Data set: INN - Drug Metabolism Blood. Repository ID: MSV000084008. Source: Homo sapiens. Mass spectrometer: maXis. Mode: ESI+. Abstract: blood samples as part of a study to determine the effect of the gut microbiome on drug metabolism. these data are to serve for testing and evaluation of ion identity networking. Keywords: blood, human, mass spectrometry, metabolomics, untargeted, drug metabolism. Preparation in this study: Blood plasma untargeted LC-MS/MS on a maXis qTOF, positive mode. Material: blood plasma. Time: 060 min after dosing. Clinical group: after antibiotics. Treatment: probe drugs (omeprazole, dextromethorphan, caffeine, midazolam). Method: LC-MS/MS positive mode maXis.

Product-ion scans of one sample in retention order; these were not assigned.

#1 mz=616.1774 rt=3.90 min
616.1746:100
557.1701:13
455.9833:6
499.1637:6
423.3096:5
614.1904:5
157.1039:5
463.2215:5
164.9223:4
521.6788:4

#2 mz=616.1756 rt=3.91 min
616.1765:100
557.1656:18
558.1702:8
498.1177:6
614.1846:5
426.4336:5
287.9437:4
308.1343:4
279.1127:4
214.8589:3

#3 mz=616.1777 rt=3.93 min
616.1785:100
557.1668:17
614.1887:5
496.1411:3
353.0119:3
558.1764:3
351.9578:2
418.3372:2
598.1886:2
513.4489:2

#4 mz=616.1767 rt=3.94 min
616.1766:100
557.1627:17
498.1508:10
614.1895:10
558.1663:6
499.1599:5
600.2653:4
555.1714:4
581.2524:3
210.9283:3

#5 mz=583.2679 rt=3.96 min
583.2603:100
566.2298:30
297.1264:23
241.9048:14
211.0871:12
119.0868:12
299.1396:12
446.1991:12
244.8896:11
493.2021:11

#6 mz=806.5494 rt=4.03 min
184.0751:100
802.0003:16
712.3352:15
754.4492:13
145.0068:12
801.3561:11
729.9257:10
341.3575:10
592.1985:10
232.9380:10

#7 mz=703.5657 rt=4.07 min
184.0745:100
644.0118:12
623.0091:3
567.2932:3
548.6239:3
427.7560:3
83.0222:3
176.9741:3
117.9630:3
270.9786:3

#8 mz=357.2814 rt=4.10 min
135.1163:100
201.1638:97
215.1854:97
339.2217:93
274.2368:82
147.1166:79
95.0913:73
145.1010:58
222.1512:56
340.2419:56

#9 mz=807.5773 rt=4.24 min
184.0761:100
807.5758:30
185.0811:11
805.3300:8
159.0912:6
624.2123:6
155.1194:5
644.0350:5
617.3141:5
142.8686:5

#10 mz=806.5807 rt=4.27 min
184.0747:100
125.0005:7
804.4407:6
383.0753:5
789.3001:4
441.6950:4
83.0199:4
478.3210:3
120.0845:3
156.9868:3

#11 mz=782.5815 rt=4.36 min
184.0751:100
782.5753:32
508.9217:5
732.1120:5
185.0832:5
701.8381:5
603.2537:5
599.4946:5
643.9490:5
431.6646:4

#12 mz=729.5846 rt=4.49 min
184.0758:100
667.4903:28
666.5146:11
576.0532:10
495.7321:10
726.6500:10
282.8925:9
337.2735:9
335.2136:9
664.9609:9

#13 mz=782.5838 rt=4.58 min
184.0749:100
780.5388:7
185.0782:4
718.3690:4
780.5990:4
530.6257:3
603.6791:3
386.7748:3
146.9838:3
657.2074:3

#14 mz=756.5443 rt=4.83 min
184.0746:100
125.0027:5
560.2380:3
569.4249:3
364.2998:3
323.1341:3
621.2943:2
706.6359:2
423.2647:2
496.3595:2

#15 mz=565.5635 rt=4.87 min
310.3150:100
565.5598:97
282.2789:63
299.3062:51
311.3151:36
281.2903:35
327.3396:31
323.1142:18
300.3124:17
403.9092:15

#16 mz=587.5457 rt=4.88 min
587.5488:100
423.2665:7
93.0697:6
353.1824:6
550.7362:6
585.3819:6
392.9914:5
520.4226:5
280.8644:5
344.2489:5

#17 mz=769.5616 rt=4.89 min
627.5330:100
184.0754:60
628.5415:42
341.3051:32
629.5339:12
342.3100:9
567.4046:9
215.9962:9
413.2787:8
530.3672:8

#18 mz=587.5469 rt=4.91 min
587.5511:100
585.2682:7
199.0237:6
541.1718:6
525.2653:6
227.0365:6
367.8682:6
509.2639:5
475.2583:5
241.0784:5

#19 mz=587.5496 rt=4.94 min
587.5493:100
502.3163:5
519.2938:4
584.2543:4
253.1325:4
281.1068:4
204.0835:4
286.8046:4
254.0609:3
503.4511:3

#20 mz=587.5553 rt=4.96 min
587.5513:100
478.3439:12
247.1359:8
281.2151:6
479.3371:6
521.4191:5
137.0998:5
364.1743:5
443.3886:5
231.1343:4

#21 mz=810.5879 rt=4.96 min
184.0748:100
807.5678:17
806.5704:15
808.5833:11
185.0796:8
810.5862:4

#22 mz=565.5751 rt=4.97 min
565.5734:100
282.2812:86
310.3117:36
327.3333:36
299.3089:27
311.3174:21
300.3113:18
281.2931:17
184.0767:14
283.2931:14

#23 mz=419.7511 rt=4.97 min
184.0762:100
293.1523:73
181.0249:43
239.2425:35
140.9830:35
329.7180:35
363.1638:33
150.9800:32
264.0721:31
233.0404:29

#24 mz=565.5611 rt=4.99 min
282.2795:100
299.3078:56
310.3115:42
281.2990:39
283.2883:37
327.3376:33
311.3098:32
300.3144:23
420.2514:15
328.3445:15

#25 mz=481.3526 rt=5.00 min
481.3534:100
339.2569:35
337.2397:15
478.3214:11
278.1597:10
463.3315:10
412.7971:9
311.0347:9
79.0538:8
292.8709:8

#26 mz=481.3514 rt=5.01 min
481.3515:100
339.2532:27
479.3405:24
362.8646:8
273.2298:8
107.0854:7
479.2433:7
431.3572:7
449.1123:7
337.2422:6

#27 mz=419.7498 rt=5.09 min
358.1742:100
184.0786:92
191.0381:76
211.0249:71
151.0065:63
346.1913:57
363.1669:54
209.0618:40
201.0231:39
224.0373:38

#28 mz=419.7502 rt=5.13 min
184.0740:100
358.1728:79
163.0112:57
361.1711:45
229.0344:41
264.0714:41
223.0266:30
263.0579:29
233.0921:28
205.0341:27

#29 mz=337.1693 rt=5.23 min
337.1716:100
225.0423:22
213.0429:21
335.1510:20
170.9954:17
239.0577:16
154.9972:16
195.0691:13
227.0434:13
189.0040:13

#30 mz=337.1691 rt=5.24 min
337.1706:100
225.0431:44
189.0085:26
170.9994:20
185.0084:19
239.0620:16
335.1532:15
182.9976:13
199.0033:13
253.0766:12

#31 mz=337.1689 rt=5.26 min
337.1679:100
225.0444:36
239.0592:22
185.0124:21
189.0042:18
335.1564:18
213.0270:15
170.9955:13
267.0901:13
156.9811:13

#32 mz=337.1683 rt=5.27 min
337.1675:100
225.0442:19
239.0587:19
185.0103:19
199.0060:12
174.9925:11
335.1537:10
189.0044:10
199.0321:7
253.0765:6

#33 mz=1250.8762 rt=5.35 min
804.5486:100
805.5527:39
782.5695:23
806.5615:13
745.4816:9
783.5648:9
828.5580:5
622.4879:4
808.5852:4
184.0751:4

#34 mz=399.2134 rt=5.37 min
399.2113:100
371.2447:18
389.2516:16
247.1066:15
381.7612:13
268.0445:10
218.0796:10
287.1512:10
251.9546:10
264.2822:10

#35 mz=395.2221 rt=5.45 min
331.1832:100
349.1869:88
313.1637:77
174.9933:66
158.9945:42
367.1952:42
333.1744:40
173.0099:40
132.0998:34
184.0730:32

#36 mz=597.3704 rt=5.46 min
391.1992:100
373.1967:48
393.1971:37
597.3732:35
392.2004:20
595.5466:17
594.4670:13
374.1943:12
389.1783:12
478.3348:11

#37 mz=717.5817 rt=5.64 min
184.0743:100
717.5853:30
577.5200:19
185.0788:7
578.5145:6
175.1434:4
125.0698:4
270.0987:3
574.5172:3
385.7555:3

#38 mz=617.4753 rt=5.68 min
615.4598:100
617.4730:63
337.2354:9
339.2579:7
335.2274:5
614.4348:4
577.3229:4
539.9998:4
599.4828:4
247.1603:3

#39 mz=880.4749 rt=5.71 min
305.9814:100
880.4725:98
184.0780:40
877.6851:13
876.6623:13
878.5997:12
303.9841:11
306.9884:11
780.5472:11
842.5131:10

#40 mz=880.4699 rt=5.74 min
880.4736:100
305.9833:52
184.0759:20
878.4652:12
303.9781:10
735.4451:7
605.1217:7
276.9781:6
756.3568:6
346.1208:6

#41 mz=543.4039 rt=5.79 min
543.4061:100
541.5515:33
540.5367:32
319.2242:13
261.1451:11
391.2681:9
387.3691:6
392.4062:6
275.2741:6
325.2246:6

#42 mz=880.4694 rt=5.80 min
880.4767:100
305.9811:58
184.0754:23
306.9816:17
841.4965:7
312.1456:6
781.5508:5
370.0046:5
785.3396:5
330.1754:5

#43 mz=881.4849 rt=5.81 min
305.9803:100
881.4813:51
502.3293:11
184.0786:10
306.9865:10
878.5168:9
792.5242:8
146.9822:7
830.5560:7
289.9871:7

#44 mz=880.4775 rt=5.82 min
880.4742:100
305.9840:79
306.9789:16
184.0742:10
876.6057:9
576.5232:8
780.5634:8
878.7009:7
581.9124:6
504.1530:6

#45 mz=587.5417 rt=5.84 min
587.5498:100
299.1399:30
300.1452:7
584.2604:1
585.4057:1
286.1261:1
301.1472:1
299.1023:1
585.2638:1
226.1079:1

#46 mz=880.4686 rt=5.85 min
305.9810:100
880.4811:84
184.0753:37
306.9841:11
876.6990:10
878.7031:9
307.9832:9
303.9825:8
478.3335:7
878.4758:6

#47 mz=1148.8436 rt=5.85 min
780.5494:100
184.0751:75
758.5688:71
781.5618:35
759.5654:30
721.4891:20
597.4828:15
782.5482:12
575.5056:8
185.0748:8

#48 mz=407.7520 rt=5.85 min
337.1660:100
184.0773:48
170.9965:32
189.0003:30
339.1665:28
225.0413:22
340.1756:22
142.9993:21
187.0064:20
185.0700:19

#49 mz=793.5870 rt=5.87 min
184.0752:100
793.5916:11
789.5629:9
780.5504:7
185.0784:7
790.5730:5
781.5455:5
789.6253:4
791.5627:4
125.0010:2

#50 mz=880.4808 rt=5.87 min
305.9822:100
880.4727:99
184.0757:24
306.9842:16
878.4788:10
877.6763:8
782.5736:7
303.9870:7
503.3354:6
808.5782:6

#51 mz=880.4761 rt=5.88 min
305.9834:100
880.4785:91
306.9813:18
184.0723:15
878.4865:8
246.9150:7
307.9882:7
780.5500:7
753.5475:5
465.1745:4

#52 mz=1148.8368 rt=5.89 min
780.5504:100
758.5689:97
184.0752:73
781.5560:48
759.5716:26
721.4763:15
760.5952:9
722.5123:8
597.4801:8
782.5560:8

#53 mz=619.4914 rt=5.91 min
619.4938:100
617.4765:72
540.0028:23
339.2532:20
393.9687:12
337.2313:10
616.5722:9
227.9267:7
443.5420:6
186.9615:6

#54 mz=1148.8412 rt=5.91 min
184.0750:100
780.5507:78
758.5663:66
759.5787:29
781.5532:28
782.5543:12
721.4717:10
575.5103:8
597.4962:8
760.5677:8

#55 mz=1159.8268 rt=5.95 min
780.5494:100
781.5504:48
184.0745:30
758.5642:25
721.4765:20
759.5751:10
806.5624:10
784.5863:10
782.5635:9
598.4898:9

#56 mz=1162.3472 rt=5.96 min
780.5475:100
184.0755:48
781.5523:34
782.5590:22
758.5733:20
721.4738:16
759.5758:15
806.5604:14
784.5801:13
597.4845:12

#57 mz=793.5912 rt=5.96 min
184.0749:100
793.5924:12
780.5532:9
789.5648:8
789.6190:5
781.5446:5
185.0765:5
791.5829:4
790.6232:4
790.5834:3

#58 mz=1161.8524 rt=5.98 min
780.5489:100
781.5493:49
758.5751:33
184.0747:29
806.5706:20
782.5516:14
721.4774:13
759.5720:9
784.5886:9
722.4830:7

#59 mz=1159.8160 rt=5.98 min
780.5500:100
184.0734:43
781.5508:40
784.5825:18
758.5706:17
806.5635:14
721.4816:14
759.5757:13
782.5537:11
597.4849:9

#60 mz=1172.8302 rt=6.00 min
780.5518:100
781.5557:49
806.5718:45
184.0733:34
807.5681:25
721.4842:19
758.5574:16
782.5514:13
784.5822:12
722.4780:11

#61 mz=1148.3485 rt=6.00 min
780.5546:100
184.0737:68
758.5691:67
781.5544:51
759.5762:36
782.5588:22
721.4857:20
722.4772:9
557.1613:7
185.0794:7

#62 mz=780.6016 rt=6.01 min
184.0750:100
721.4781:19
597.4870:16
146.9829:12
598.4889:8
575.5037:7
722.4779:6
185.0773:6
576.5076:3
86.0966:2

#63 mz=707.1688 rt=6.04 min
184.0743:100
707.1683:50
705.5856:10
703.5690:7
357.0689:7
355.0729:7
282.0541:5
185.0760:5
663.4323:5
704.5792:4

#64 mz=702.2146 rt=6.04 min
184.0756:100
371.1014:35
281.0544:17
299.0600:15
355.0688:13
429.0896:13
357.0653:12
223.0670:8
207.0377:7
224.0604:7

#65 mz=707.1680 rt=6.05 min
184.0751:100
707.1687:59
704.5792:17
371.1027:12
705.5809:11
703.5696:8
373.1020:8
223.0678:6
298.0956:6
357.0734:6

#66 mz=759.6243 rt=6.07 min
184.0748:100
185.0772:5

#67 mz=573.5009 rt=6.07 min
573.4990:100
571.4414:14
225.1647:12
570.5757:12
401.3529:11
569.3641:11
193.0566:11
560.4766:11
314.2651:10
504.1347:10

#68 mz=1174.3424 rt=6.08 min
780.5503:100
806.5667:41
184.0761:39
781.5566:33
807.5746:21
759.5702:13
758.5822:13
784.5821:9
804.5441:9
808.5695:8

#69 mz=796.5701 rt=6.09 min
184.0751:100
793.5900:24
780.5496:15
792.5900:14
794.5934:7
185.0789:6
781.5504:6
747.4999:3
784.5786:3
721.4800:3

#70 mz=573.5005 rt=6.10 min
573.4983:100
255.2328:8
560.4739:8
570.3461:8
503.3472:7
181.0248:7
559.4535:7
560.5351:6
300.2750:6
529.8472:5

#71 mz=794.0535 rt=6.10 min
184.0742:100
780.5542:5
185.0801:4
125.0013:3
731.4861:3
781.5624:3
790.5632:3
790.6248:3
623.5051:2

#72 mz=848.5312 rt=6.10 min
780.5524:100
781.5480:53
848.5359:40
597.4869:32
721.4810:22
575.5125:14
184.0835:13
845.6033:12
502.3339:9
598.6381:9

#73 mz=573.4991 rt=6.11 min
573.4982:100
571.4671:13
111.1198:10
319.2556:9
558.3597:8
248.1720:8
371.2157:7
83.0775:7
265.2198:7
124.1543:6

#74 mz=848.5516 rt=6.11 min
780.5505:100
781.5497:62
848.5444:36
184.0765:29
721.4767:24
782.5584:19
502.3289:16
575.5195:15
722.4763:13
597.4926:12

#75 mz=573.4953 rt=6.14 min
573.4992:100
571.4562:10
111.0834:9
281.2550:9
189.1230:8
356.2781:8
260.1578:7
365.1889:6
196.9772:6
223.0826:6

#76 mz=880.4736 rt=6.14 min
880.4722:100
305.9812:67
184.0726:13
307.9809:10
780.5447:9
306.9875:8
878.4910:8
814.5536:6
576.5258:6
203.0934:5

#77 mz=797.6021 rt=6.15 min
184.0753:100
793.6025:12
797.5972:10
780.5494:10
185.0794:8
781.5496:8
146.9825:6
794.5963:4
721.4725:4
502.3309:3

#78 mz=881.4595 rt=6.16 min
305.9830:100
878.5049:9
306.9845:8
879.4899:8
862.4514:6
184.0703:5
307.9884:5
807.5953:5
878.4635:5
233.1975:5

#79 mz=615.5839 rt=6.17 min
615.5767:100
287.1467:9
530.3099:8
301.2247:7
538.0262:7
208.1191:7
339.2226:7
503.4033:7
613.5651:6
184.0702:6

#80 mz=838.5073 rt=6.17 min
184.0747:100
835.6099:31
780.5510:28
834.5992:28
781.5472:27
836.6084:26
838.4995:24
721.4718:20
597.4849:14
835.6680:14

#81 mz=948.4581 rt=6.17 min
780.5508:100
721.4772:35
781.5515:28
722.4886:22
806.5550:18
784.5802:15
597.4717:14
946.4848:11
780.4597:8
783.5631:7

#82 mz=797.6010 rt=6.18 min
184.0740:100
185.0781:13
793.5928:13
502.3286:6
781.5518:6
794.5945:5
780.5624:5
597.4846:3
795.6049:3
146.9795:3

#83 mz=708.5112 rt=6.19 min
184.0756:100
663.4461:65
664.4507:45
607.3814:27
708.5023:21
551.3359:21
608.3846:17
495.2597:16
706.5868:16
496.2672:14

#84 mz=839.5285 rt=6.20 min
184.0744:100
780.5429:77
781.5567:73
597.4871:49
721.4948:40
502.3310:38
185.0764:26
722.4775:24
836.6227:22
837.6066:20

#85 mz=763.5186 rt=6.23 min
184.0750:100
759.5724:21
760.5788:19
185.0785:16
761.5800:5
186.0789:4

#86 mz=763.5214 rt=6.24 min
184.0750:100
185.0782:21
759.5742:20
760.5758:18
761.5806:6
186.0809:5

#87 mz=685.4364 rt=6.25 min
685.4362:100
665.4579:1

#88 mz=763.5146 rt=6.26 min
184.0752:100
760.5750:18
759.5751:18
185.0777:15
186.0789:6
761.5819:5

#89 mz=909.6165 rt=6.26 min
247.1668:100
906.4885:71
907.4906:24
305.9838:22
780.5421:21
306.9835:17
124.0883:16
248.1708:11
780.5953:8
781.5660:7

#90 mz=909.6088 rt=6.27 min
247.1680:100
124.0879:58
906.4928:46
305.9813:25
780.5504:21
248.1749:21
907.4887:20
597.4931:16
781.5712:13
306.9812:8

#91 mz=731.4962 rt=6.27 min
184.0747:100
687.4370:77
686.4512:24
339.2844:22
688.4466:21
588.5451:9
390.2809:8
687.3466:8
685.4309:7
729.6010:7

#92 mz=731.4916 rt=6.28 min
687.4363:100
184.0743:76
686.4357:44
339.2913:25
688.4495:10
390.2860:10
579.5505:9
710.0897:7
462.3307:7
497.4038:7

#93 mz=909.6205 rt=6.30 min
247.1709:100
906.4954:41
305.9802:33
124.0870:32
780.5511:26
907.4791:17
248.1710:11
307.9794:8
165.1129:8
597.4699:8

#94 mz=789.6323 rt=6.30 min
184.0743:100
785.5848:22
786.5889:14
185.0784:12
787.6025:6
124.0892:4
729.4841:3
186.0785:3
502.3278:2

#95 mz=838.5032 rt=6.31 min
184.0741:100
780.5473:80
838.5152:48
834.6016:42
835.6008:35
834.6665:30
721.4796:26
575.5063:25
781.5634:18
836.5844:18

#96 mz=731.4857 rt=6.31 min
687.4402:100
184.0764:78
686.4431:61
688.4489:21
339.2965:13
728.4640:10
587.5403:8
727.4139:7
729.6028:7
369.3528:6

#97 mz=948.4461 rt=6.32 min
780.5464:100
781.5527:41
721.4747:28
782.5465:18
184.0754:18
597.4834:16
806.5625:16
722.4804:10
598.4702:9
512.2317:7

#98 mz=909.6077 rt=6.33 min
247.1686:100
305.9819:77
906.4972:59
907.5003:41
780.5454:27
248.1741:22
722.5012:13
124.0901:12
867.2770:8
781.5544:8

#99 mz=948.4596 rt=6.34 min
780.5516:100
781.5590:83
782.5641:39
806.5695:32
597.4890:26
784.5842:24
807.5574:21
184.0766:20
721.4647:18
946.4909:16

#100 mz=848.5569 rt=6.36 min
780.5483:100
781.5609:36
597.4867:27
184.0760:23
721.4760:22
848.5618:21
598.5015:18
502.3350:14
723.4829:9
186.1741:7

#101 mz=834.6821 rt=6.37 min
184.0743:100
831.5687:48
834.6844:43
830.5730:37
780.5463:35
832.5889:19
647.5118:15
780.5922:15
185.0781:13
146.9815:12

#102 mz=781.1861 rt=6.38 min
184.0747:100
721.4781:13
597.4851:13
781.1861:6
185.0776:6
575.5026:5
146.9830:5
722.4817:5
598.4874:4

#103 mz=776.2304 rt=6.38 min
721.4766:100
597.4896:67
146.9838:35
575.5026:32
184.0771:26
598.4880:24
355.0706:23
371.0984:20
722.4813:18
299.0616:14

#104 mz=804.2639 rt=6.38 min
184.0762:100
623.5014:45
747.4881:35
748.4978:21
624.5076:14
146.9827:14
601.5153:9
478.3245:5
602.5292:5
801.5525:5

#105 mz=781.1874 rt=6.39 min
184.0746:100
721.4765:14
597.4843:9
146.9834:8
781.1796:7
722.4824:6
598.4896:6
185.0790:5
575.5027:4
576.5098:2

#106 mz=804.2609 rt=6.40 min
184.0756:100
623.5013:29
747.4960:29
601.5168:19
146.9818:18
748.5001:16
624.5068:12
745.4731:9
185.0780:7
749.4954:6

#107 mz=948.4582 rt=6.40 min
780.5497:100
781.5591:54
721.4801:53
782.5527:38
184.0736:30
806.5726:17
597.4788:17
722.4896:16
807.5726:15
598.4862:13

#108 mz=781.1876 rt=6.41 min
184.0748:100
721.4769:13
597.4864:12
146.9830:10
722.4821:7
781.1921:6
185.0781:5
598.4912:4
575.5062:3
86.0969:2

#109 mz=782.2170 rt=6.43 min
184.0747:100
780.5514:43
721.4775:11
597.4841:9
146.9829:7
185.0786:5
722.4839:5
598.4877:5
575.5056:3
723.4823:2

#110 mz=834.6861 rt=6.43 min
184.0747:100
831.5679:73
780.5486:71
830.5637:57
781.5573:36
832.5653:36
721.4791:22
772.4897:22
648.5007:21
722.4708:20

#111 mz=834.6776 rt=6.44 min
184.0730:100
834.6727:81
780.5465:49
830.5629:41
831.5723:39
832.5707:28
781.5492:19
648.5134:15
772.5017:12
185.0760:11

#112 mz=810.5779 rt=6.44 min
184.0747:100
808.5800:51
806.5692:42
807.5667:33
623.5047:12
748.4967:11
146.9834:9
185.0763:9
624.5078:9
747.4923:9

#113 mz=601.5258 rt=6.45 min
601.5233:100
599.5986:14
557.4927:12
236.1307:11
557.5278:11
138.0564:11
267.1530:11
514.3524:11
118.0830:10
246.2268:10

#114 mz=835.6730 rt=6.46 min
184.0742:100
780.5443:41
835.6762:39
721.4772:33
781.5583:31
832.5749:29
833.6544:21
597.4835:18
831.5875:18
773.5131:18

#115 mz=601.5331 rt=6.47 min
601.5248:100
206.1133:11
558.5063:9
124.0859:8
516.9664:8
284.2418:7
389.9715:6
226.9441:6
247.0047:6
321.2402:6

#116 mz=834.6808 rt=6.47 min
184.0747:100
834.6719:60
780.5460:38
832.5783:26
830.5598:23
781.5650:22
647.4920:15
831.5685:14
771.4883:12
86.0990:11

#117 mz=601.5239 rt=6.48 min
601.5297:100
599.4515:10
582.4658:7
599.5078:7
323.2481:6
313.1168:5
599.3647:5
385.7808:5
321.2423:5
502.3322:5

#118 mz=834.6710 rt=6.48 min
184.0755:100
831.5720:38
780.5509:27
830.5649:24
781.5568:20
832.5653:18
647.5045:16
146.9812:11
771.4883:10
86.0971:9
